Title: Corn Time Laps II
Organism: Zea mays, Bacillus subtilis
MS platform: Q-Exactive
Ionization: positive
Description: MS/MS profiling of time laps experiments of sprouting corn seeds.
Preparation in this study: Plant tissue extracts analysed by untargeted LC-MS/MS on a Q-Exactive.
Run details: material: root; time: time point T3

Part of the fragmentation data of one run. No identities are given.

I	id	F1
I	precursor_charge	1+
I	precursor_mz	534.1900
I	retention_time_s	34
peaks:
369.1127 ... 100%
222.0442 ... 68%
240.0540 ... 32%
178.0539 ... 16%
120.0809 ... 10%
166.0863 ... 7%
387.1216 ... 7%
204.0336 ... 7%
351.1010 ... 6%

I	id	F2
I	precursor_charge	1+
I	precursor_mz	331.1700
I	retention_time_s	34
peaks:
120.0808 ... 100%
166.0864 ... 74%
313.1358 ... 10%
295.1252 ... 7%
169.0471 ... 6%
331.1730 ... 5%

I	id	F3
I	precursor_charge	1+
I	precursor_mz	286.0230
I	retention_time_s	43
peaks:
263.0075 ... 100%
244.9970 ... 88%
219.0178 ... 42%
173.0124 ... 33%
201.0071 ... 30%
186.9921 ... 28%
155.0018 ... 25%
237.0283 ... 6%
175.0282 ... 6%
205.0020 ... 6%

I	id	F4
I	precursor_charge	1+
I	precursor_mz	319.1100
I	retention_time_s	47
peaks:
100.0757 ... 100%
280.1741 ... 26%
143.1069 ... 26%
127.1623 ... 22%

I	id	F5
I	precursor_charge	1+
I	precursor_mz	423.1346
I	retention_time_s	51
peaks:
379.1438 ... 100%
320.0697 ... 77%
127.0325 ... 62%
125.0168 ... 28%
166.0506 ... 19%
309.1700 ... 5%
302.0585 ... 5%
195.0538 ... 5%
329.0286 ... 4%
126.0250 ... 4%

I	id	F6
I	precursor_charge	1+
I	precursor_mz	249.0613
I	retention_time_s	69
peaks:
249.0611 ... 100%
136.0733 ... 27%
115.0756 ... 11%
192.9093 ... 3%
171.0513 ... 3%

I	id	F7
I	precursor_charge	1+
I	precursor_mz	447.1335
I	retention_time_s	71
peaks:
261.0543 ... 100%
140.0683 ... 42%
279.0651 ... 39%
217.0646 ... 20%
430.1088 ... 17%
447.1341 ... 9%
249.0591 ... 6%
316.0610 ... 5%
126.8618 ... 5%
419.7726 ... 5%

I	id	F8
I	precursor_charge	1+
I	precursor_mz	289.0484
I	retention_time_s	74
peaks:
261.0544 ... 100%
279.0648 ... 35%
217.0651 ... 21%
192.0332 ... 12%
174.0224 ... 9%
215.0494 ... 8%
235.0748 ... 8%
243.0445 ... 7%

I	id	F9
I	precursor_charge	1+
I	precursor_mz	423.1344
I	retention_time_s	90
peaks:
379.1436 ... 100%
423.1357 ... 49%
274.0642 ... 34%
320.0693 ... 27%
302.0588 ... 25%
264.0797 ... 23%
247.0530 ... 20%
292.0730 ... 9%
127.0326 ... 8%
197.0380 ... 5%

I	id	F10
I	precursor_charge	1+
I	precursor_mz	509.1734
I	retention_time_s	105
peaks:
202.0899 ... 100%
308.0906 ... 32%
179.0488 ... 30%
162.0217 ... 16%
233.0587 ... 12%
76.0217 ... 11%
98.0965 ... 6%
156.0842 ... 6%

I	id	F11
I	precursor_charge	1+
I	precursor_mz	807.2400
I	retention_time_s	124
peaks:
224.0557 ... 100%
196.0608 ... 65%
242.0665 ... 30%
181.0372 ... 6%
321.9282 ... 5%
628.2949 ... 5%
541.9622 ... 5%
177.0561 ... 5%
404.9999 ... 4%
134.9203 ... 4%

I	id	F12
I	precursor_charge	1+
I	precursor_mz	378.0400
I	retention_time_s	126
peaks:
270.9770 ... 100%
252.9668 ... 74%
267.9903 ... 48%
286.0012 ... 35%
255.9543 ... 30%
337.0115 ... 9%
129.0186 ... 8%
121.8510 ... 6%

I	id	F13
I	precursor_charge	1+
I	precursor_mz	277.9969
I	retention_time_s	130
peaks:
84.9598 ... 100%
102.9703 ... 19%
277.9967 ... 7%
120.9808 ... 7%

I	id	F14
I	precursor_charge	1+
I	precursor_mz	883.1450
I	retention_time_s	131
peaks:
84.9598 ... 100%
240.0183 ... 44%
224.0235 ... 34%
258.0278 ... 31%
277.9965 ... 22%
296.0075 ... 19%
102.9706 ... 18%
194.0122 ... 14%
242.0340 ... 13%
241.0020 ... 11%

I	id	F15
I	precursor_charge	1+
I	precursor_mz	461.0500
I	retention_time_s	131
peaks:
277.9961 ... 100%
224.0235 ... 79%
84.9598 ... 74%
240.0172 ... 56%
296.0081 ... 46%
215.0230 ... 40%
242.0331 ... 36%
258.0290 ... 33%
268.9965 ... 15%
214.0139 ... 14%

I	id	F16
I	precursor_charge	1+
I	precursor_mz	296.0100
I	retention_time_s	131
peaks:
84.9598 ... 100%
296.0071 ... 30%
102.9704 ... 22%
277.9968 ... 14%
120.9805 ... 7%
240.0190 ... 5%

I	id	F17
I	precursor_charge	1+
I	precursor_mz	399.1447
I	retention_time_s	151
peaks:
399.1423 ... 100%
178.0581 ... 24%
202.0596 ... 11%
177.0546 ... 8%
101.0588 ... 5%
195.0674 ... 5%
236.9820 ... 5%
85.0136 ... 4%

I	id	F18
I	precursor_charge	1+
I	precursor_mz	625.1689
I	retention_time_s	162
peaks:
317.0652 ... 100%
205.0467 ... 16%
85.0286 ... 5%

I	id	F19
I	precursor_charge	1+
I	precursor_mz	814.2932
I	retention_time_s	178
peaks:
177.0547 ... 100%
314.1381 ... 76%
145.0284 ... 17%
121.0648 ... 9%

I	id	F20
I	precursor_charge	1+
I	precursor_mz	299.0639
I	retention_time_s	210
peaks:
134.0212 ... 100%
255.0742 ... 29%
299.0636 ... 25%
155.0699 ... 6%

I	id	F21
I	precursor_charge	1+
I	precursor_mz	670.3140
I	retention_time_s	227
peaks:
325.1068 ... 100%
462.1910 ... 54%
351.0868 ... 41%
307.0961 ... 39%
293.0804 ... 21%
265.0865 ... 14%
201.0543 ... 13%
121.0650 ... 12%
323.0914 ... 6%

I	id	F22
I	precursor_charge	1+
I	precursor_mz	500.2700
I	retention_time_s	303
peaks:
457.2334 ... 100%
439.2222 ... 26%
500.2737 ... 21%
337.2740 ... 10%
140.0676 ... 6%
120.9658 ... 6%
252.0853 ... 5%
284.9892 ... 5%
137.8712 ... 5%
195.0024 ... 5%

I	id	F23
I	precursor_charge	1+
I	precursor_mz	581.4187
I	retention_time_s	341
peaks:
521.3948 ... 100%
325.2115 ... 87%
223.1447 ... 65%
307.2006 ... 60%
367.2244 ... 54%
269.1503 ... 50%
497.3593 ... 43%
409.2711 ... 35%
581.4144 ... 35%
336.2003 ... 32%

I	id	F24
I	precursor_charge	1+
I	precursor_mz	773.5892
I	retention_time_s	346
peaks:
184.0734 ... 100%
773.5861 ... 69%
219.1745 ... 69%
185.0771 ... 12%
86.0966 ... 11%

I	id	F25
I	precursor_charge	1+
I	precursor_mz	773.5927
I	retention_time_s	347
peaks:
184.0734 ... 100%
773.5858 ... 81%
219.1749 ... 81%
185.0763 ... 6%
86.0966 ... 6%
203.1436 ... 5%
467.2637 ... 5%
323.7652 ... 5%
157.8088 ... 5%
163.1130 ... 5%

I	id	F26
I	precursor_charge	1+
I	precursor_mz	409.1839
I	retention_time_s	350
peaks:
172.1157 ... 100%
116.0530 ... 68%
204.0876 ... 19%

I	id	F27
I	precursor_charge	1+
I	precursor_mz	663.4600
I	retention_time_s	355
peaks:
551.3280 ... 100%
495.2657 ... 72%
607.3906 ... 59%
663.4531 ... 53%
439.2050 ... 51%
383.1413 ... 33%
327.0783 ... 20%

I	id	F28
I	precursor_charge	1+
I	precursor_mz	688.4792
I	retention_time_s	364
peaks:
688.4768 ... 100%
516.3292 ... 15%
628.4554 ... 14%
308.1486 ... 12%
253.1061 ... 9%
244.1333 ... 5%
404.2032 ... 4%
280.1542 ... 4%
632.7571 ... 3%
572.3940 ... 3%

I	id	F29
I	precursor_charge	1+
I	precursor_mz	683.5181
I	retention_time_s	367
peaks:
308.1489 ... 100%
262.1436 ... 20%
290.1399 ... 19%
519.3680 ... 9%
216.1386 ... 8%
347.2186 ... 7%
234.1480 ... 6%
280.1524 ... 6%
272.1271 ... 5%
650.4321 ... 5%

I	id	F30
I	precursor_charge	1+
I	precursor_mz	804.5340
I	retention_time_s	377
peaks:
736.5338 ... 100%
146.9817 ... 25%
621.4904 ... 20%
745.4785 ... 10%
86.0967 ... 9%

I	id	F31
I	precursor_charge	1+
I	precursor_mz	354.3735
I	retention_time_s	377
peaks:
354.3738 ... 100%
284.2954 ... 19%
87.0441 ... 5%

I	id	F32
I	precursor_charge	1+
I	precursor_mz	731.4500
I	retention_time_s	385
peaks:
731.4520 ... 100%
156.9642 ... 21%
239.0909 ... 19%
475.2181 ... 18%
602.5216 ... 18%
619.4734 ... 16%
301.2111 ... 11%
195.1022 ... 9%
134.9821 ... 8%
124.9379 ... 7%

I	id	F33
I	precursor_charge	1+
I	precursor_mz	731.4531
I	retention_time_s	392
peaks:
731.4568 ... 100%
156.9639 ... 20%
619.4707 ... 17%
475.2180 ... 16%
134.9813 ... 11%
602.5176 ... 8%
301.2119 ... 7%
453.2359 ... 7%
451.2211 ... 6%
432.1713 ... 4%

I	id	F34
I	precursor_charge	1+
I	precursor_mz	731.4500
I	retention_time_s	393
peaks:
731.4598 ... 100%
156.9639 ... 25%
475.2188 ... 22%
134.9813 ... 20%
602.5187 ... 17%
301.2102 ... 16%
619.4730 ... 10%
453.2398 ... 9%
124.9373 ... 6%
429.2386 ... 6%

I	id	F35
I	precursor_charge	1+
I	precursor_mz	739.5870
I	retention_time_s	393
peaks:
308.1489 ... 100%
244.1336 ... 27%
290.1380 ... 20%
262.1439 ... 20%
216.1392 ... 12%
326.1583 ... 12%
234.1498 ... 10%
280.1547 ... 9%
272.1277 ... 7%
174.1284 ... 4%

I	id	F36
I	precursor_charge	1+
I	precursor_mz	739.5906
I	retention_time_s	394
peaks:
308.1490 ... 100%
244.1338 ... 26%
262.1430 ... 18%
216.1390 ... 15%
326.1609 ... 14%
290.1384 ... 11%
234.1487 ... 9%
280.1551 ... 8%

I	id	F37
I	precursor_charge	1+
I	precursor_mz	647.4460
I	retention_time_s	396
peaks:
479.2373 ... 100%
535.2968 ... 68%
591.3589 ... 67%
423.1720 ... 50%
367.1096 ... 29%
363.1812 ... 9%
608.7096 ... 9%
211.0604 ... 9%
466.8415 ... 8%
81.0409 ... 8%

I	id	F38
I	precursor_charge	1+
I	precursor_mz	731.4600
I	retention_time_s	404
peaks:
731.4592 ... 100%
475.2212 ... 20%
301.2113 ... 17%
325.2121 ... 16%
156.9635 ... 9%
602.5248 ... 7%
453.2396 ... 6%
582.6652 ... 5%
674.3279 ... 5%
420.9518 ... 5%

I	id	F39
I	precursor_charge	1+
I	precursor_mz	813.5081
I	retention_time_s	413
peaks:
813.5095 ... 100%
533.2692 ... 21%
557.2703 ... 19%
104.9922 ... 11%
325.2112 ... 5%
279.0455 ... 4%
301.2104 ... 4%
160.9825 ... 3%
197.0813 ... 3%
470.2831 ... 3%

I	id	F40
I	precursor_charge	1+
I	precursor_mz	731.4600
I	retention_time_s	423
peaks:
731.4619 ... 100%
156.9638 ... 18%
475.2187 ... 15%
602.5198 ... 13%
453.2369 ... 7%
619.4711 ... 6%
301.2105 ... 5%
134.9810 ... 5%
451.2175 ... 4%
369.8710 ... 4%

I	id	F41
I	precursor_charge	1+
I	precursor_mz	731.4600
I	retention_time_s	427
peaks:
731.4597 ... 100%
156.9638 ... 21%
475.2179 ... 13%
301.2121 ... 11%
453.2396 ... 7%
602.5223 ... 7%
619.4694 ... 5%
134.9814 ... 4%
325.2129 ... 4%
649.6375 ... 4%

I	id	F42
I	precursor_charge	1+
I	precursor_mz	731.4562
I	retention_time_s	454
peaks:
731.4602 ... 100%
475.2176 ... 18%
156.9639 ... 16%
602.5208 ... 15%
301.2113 ... 11%
196.9963 ... 8%
325.2120 ... 5%
453.2409 ... 5%
124.9374 ... 4%
451.2230 ... 4%

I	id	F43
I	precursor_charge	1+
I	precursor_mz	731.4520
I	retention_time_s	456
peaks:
731.4606 ... 100%
156.9638 ... 18%
475.2204 ... 17%
602.5213 ... 15%
301.2110 ... 11%
453.2381 ... 10%
325.2115 ... 5%
451.2222 ... 5%
124.9379 ... 4%
196.9956 ... 4%

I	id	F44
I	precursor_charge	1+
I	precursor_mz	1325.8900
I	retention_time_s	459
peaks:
495.2660 ... 100%
607.3935 ... 62%
551.3290 ... 54%
439.2016 ... 46%
663.4575 ... 39%
383.1442 ... 29%
1057.0135 ... 5%
327.0776 ... 5%
598.2436 ... 5%
730.4996 ... 4%

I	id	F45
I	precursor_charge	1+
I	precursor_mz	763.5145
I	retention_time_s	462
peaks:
101.0710 ... 100%
120.9661 ... 28%
164.0086 ... 24%
622.4893 ... 12%
763.5089 ... 10%
184.0739 ... 6%
720.4661 ... 6%
600.5073 ... 5%
